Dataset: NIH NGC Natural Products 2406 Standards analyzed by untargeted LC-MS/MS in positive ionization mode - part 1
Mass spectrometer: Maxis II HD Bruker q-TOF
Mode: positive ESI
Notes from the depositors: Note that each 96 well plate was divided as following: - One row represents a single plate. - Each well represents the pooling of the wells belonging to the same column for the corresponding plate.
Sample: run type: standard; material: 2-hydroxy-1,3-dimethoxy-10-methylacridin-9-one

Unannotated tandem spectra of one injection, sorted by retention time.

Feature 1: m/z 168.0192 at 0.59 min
above 33% of base peak: 99.973 100.001 100.989 108.001 108.014 109.003 111.003 118.009 151.998 | 8-33%: 79.005 87.022 90.006 91.986 92.982 100.041 101.089 101.998 102.986 103.097 103.960 109.988 112.000 120.983 131.006 138.018

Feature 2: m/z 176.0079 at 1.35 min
above 33% of base peak: 95.008 104.014 116.008 | 8-33%: 86.005 95.997 107.005 119.923 125.011 | below 8%: 91.960 136.957 146.011

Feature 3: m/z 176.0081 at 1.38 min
above 33% of base peak: 95.009 104.014 | 8-33%: 78.015 86.005 86.890 116.003 129.008 154.967 | below 8%: 77.985 79.018

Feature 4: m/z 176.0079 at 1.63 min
above 33% of base peak: 95.009 104.013 | 8-33%: 86.003 125.011 | below 8%: 82.003 86.991 107.000

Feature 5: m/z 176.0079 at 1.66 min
above 33% of base peak: 95.009 104.012 | 8-33%: 86.004 86.993 95.999 97.997 109.990 116.006 | below 8%: 79.024 99.005 105.013 107.989 118.002 125.006 134.979 145.906 161.085

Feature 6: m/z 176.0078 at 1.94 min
above 33% of base peak: 95.010 104.015 | 8-33%: 86.005 116.005 125.010 146.008 | below 8%: 74.978 79.026 86.994 107.869 134.978 156.962 176.008

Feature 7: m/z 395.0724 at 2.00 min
above 33% of base peak: 287.057 326.066 361.029 379.032 | 8-33%: 74.975 129.055 135.007 253.043 267.992 286.983 288.062 305.066 317.061 326.033 343.020 344.019 345.020 380.047 | below 8%: 83.001 86.032 121.026 124.968 127.037 144.979 165.019 176.019 182.975 191.026 205.184 251.021 273.003 276.027 307.065 327.063 362.004 378.970

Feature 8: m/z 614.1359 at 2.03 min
above 33% of base peak: 287.055 379.033 460.089 | 8-33%: 85.030 116.987 158.998 161.011 177.006 179.026 183.002 288.057 303.062 317.058 326.068 361.026 362.021 380.039 385.022 403.037 614.143 | below 8%: 126.845 129.060 163.022 171.004 217.040 219.012 237.025 269.031 289.055 311.041 347.009 371.127 384.048 411.036 471.124 491.037

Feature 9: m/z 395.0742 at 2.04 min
above 33% of base peak: 287.057 326.068 361.023 379.034 | 8-33%: 85.029 161.016 253.043 262.040 343.007 356.068 362.029 380.031 381.041 | below 8%: 112.049 112.993 127.039 129.055 131.048 141.027 146.999 165.006 195.034 221.038 248.048 249.051 257.049 275.027 288.054 301.243 303.068 317.066 325.969 335.082 344.014 344.725 360.977

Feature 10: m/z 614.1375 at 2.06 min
above 33% of base peak: 287.056 379.035 | 8-33%: 85.028 219.017 288.058 326.069 361.020 460.084 | below 8%: 84.904 95.010 98.973 117.109 134.993 143.020 143.094 158.992 161.010 170.997 177.006 179.020 203.021 225.027 237.027 257.054 305.052 343.016 362.016 380.031 383.039 383.297 421.038 430.047 449.115 471.133 487.060 541.122

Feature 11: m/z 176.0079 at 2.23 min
above 33% of base peak: 95.009 104.015 116.006 146.008 | 8-33%: 76.998 86.000 86.983 102.950 107.996 116.952 118.946 125.012 129.008 143.055 | below 8%: 117.026 136.976

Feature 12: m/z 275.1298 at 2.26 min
above 33% of base peak: 79.022 91.052 133.101 179.107 197.117 | 8-33%: 79.052 87.001 96.005 96.079 107.086 108.090 116.006 118.904 119.063 119.087 120.058 131.047 135.118 145.074 147.003 151.110 161.098 166.048 254.082 | below 8%: 95.047 105.036 126.004 134.979 136.141 197.029 198.120 239.072

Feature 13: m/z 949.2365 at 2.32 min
above 33% of base peak: 313.072 475.126 | 8-33%: 298.047 314.076 476.128 | below 8%: 355.081 477.125

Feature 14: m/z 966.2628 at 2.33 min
above 33% of base peak: 313.071 475.126 | 8-33%: 314.074 476.128 | below 8%: 298.048 477.134

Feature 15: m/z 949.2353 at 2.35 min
above 33% of base peak: 313.072 475.125 | 8-33%: 298.047 314.074 476.128 | below 8%: 299.050 313.014 355.084 477.136

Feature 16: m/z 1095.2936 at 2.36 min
above 33% of base peak: 313.071 475.125 | 8-33%: 298.048 314.073 476.131 | below 8%: 355.083 477.130

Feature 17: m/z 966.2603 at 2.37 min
above 33% of base peak: 313.072 475.123 | 8-33%: 476.127 | below 8%: 298.046 314.074 329.068 355.086 477.131 491.121

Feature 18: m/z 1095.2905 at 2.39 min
above 33% of base peak: 313.071 475.125 | 8-33%: 298.047 314.076 476.128 | below 8%: 299.052 315.082 355.086 477.130

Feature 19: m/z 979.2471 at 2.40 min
above 33% of base peak: 313.071 343.081 475.124 505.134 | 8-33%: 298.051 314.075 328.058 476.131 506.138 | below 8%: 315.080 344.080 477.128

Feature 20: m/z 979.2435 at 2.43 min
above 33% of base peak: 313.072 343.082 475.125 505.134 | 8-33%: 314.074 328.059 344.087 476.127 | below 8%: 145.051 265.090 295.100 298.052 299.049 315.091 341.061 345.085 355.077 477.129 506.141 557.127

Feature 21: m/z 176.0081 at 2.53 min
above 33% of base peak: 86.005 95.010 104.014 116.005 | 8-33%: 86.994 95.999 97.081 109.989 | below 8%: 102.955 107.001 107.991 115.965 116.099

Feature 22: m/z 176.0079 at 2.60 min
above 33% of base peak: 95.010 116.005 | 8-33%: 77.000 77.989 85.998 95.105 104.016 105.013 125.013 146.010 | below 8%: 86.989 95.873 95.999 118.946

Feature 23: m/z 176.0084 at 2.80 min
above 33% of base peak: 95.009 104.014 116.007 | 8-33%: 86.002 125.011 | below 8%: 76.997 77.987 79.020 94.871 96.009 103.990 105.018 106.012 107.003 107.991 116.992 129.012 130.021 137.002 152.981

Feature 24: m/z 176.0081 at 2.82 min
above 33% of base peak: 95.010 104.013 116.005 | 8-33%: 86.005 86.995 96.000 97.997 105.017 118.994 125.012 146.006 | below 8%: 76.997 94.080 99.000 109.028 117.000 117.970 120.956 126.005

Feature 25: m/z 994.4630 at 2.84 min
above 33% of base peak: 191.178 423.324 424.330 | 8-33%: 107.083 137.133 187.150 192.185 203.179 205.195 219.138 231.139 233.154 377.323 | below 8%: 109.101 123.115 131.084 135.123 143.082 145.053 149.130 159.114 163.058 163.146 171.118 173.135 175.147 177.162 185.130 189.165 191.142 201.165 215.176 259.078 377.281 441.347 620.411

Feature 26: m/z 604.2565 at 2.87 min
above 33% of base peak: 526.244 | 8-33%: 148.039 202.049 527.247 | below 8%: 106.030 145.100 149.043 187.146 203.053

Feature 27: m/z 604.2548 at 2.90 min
above 33% of base peak: 526.244 | 8-33%: 148.039 202.049 527.246 | below 8%: 149.044 203.056 528.249

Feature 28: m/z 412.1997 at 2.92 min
above 33% of base peak: 230.085 258.079 273.102 291.114 | 8-33%: 259.082 274.102 | below 8%: 218.098 229.075 243.090 244.096 245.070 245.108 257.067 291.081 292.116

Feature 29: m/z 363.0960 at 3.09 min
above 33% of base peak: 148.039 162.056 174.055 190.049 | 8-33%: 106.030 120.045 149.041 202.051 363.098 | below 8%: 78.032 92.051 104.050 134.061 146.061 172.038 175.057 188.072 191.052 216.062 242.049

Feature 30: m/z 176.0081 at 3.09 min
above 33% of base peak: 95.008 104.014 116.006 125.010 | 8-33%: 86.002 86.990 95.999 107.988 108.011 109.987 116.078 116.993 117.998 138.973
